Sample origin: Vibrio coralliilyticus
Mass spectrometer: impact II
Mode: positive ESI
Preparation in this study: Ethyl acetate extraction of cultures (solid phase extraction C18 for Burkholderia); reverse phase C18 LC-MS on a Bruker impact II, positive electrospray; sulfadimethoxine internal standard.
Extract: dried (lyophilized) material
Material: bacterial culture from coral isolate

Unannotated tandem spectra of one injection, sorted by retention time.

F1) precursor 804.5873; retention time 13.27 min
129.102   28
155.010   42
216.063   43
296.295   54
327.289   730
328.293   152
335.270   43
407.256   22
450.298   67
468.308   1000
469.311   259
470.314   41

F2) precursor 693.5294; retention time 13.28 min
357.251   1000
358.255   228
359.267   657
360.270   81

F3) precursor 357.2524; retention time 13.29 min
357.251   1000

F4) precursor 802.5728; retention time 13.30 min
129.102   39
155.010   30
216.063   32
296.294   61
327.290   625
328.293   111
335.270   61
450.298   48
468.308   1000
469.312   200
470.312   23

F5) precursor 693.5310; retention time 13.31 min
357.251   1000
358.255   249
359.267   339
360.270   45

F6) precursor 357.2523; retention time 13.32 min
357.252   1000

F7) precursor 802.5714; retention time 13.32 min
129.102   30
155.010   34
216.063   39
296.296   54
327.290   682
328.294   111
335.269   64
450.298   43
467.241   22
468.309   1000
469.311   195
470.311   22

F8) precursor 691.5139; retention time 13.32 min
357.252   1000
358.255   168
359.266   194
549.488   21

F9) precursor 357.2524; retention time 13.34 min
357.252   1000

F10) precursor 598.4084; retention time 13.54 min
298.273   110
299.276   115
301.141   1000
302.144   184
319.224   31
320.255   604
321.259   102

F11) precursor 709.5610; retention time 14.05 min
359.268   1000
360.270   219
361.274   26
371.268   134
372.271   32
373.283   501
374.287   122
375.244   54

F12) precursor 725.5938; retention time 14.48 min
81.069   21
84.081   57
95.085   31
109.101   30
112.075   33
129.102   289
235.205   23
321.290   31
345.290   148
346.293   31
361.234   32
363.300   1000
364.303   226
365.308   21
385.282   448
386.285   130
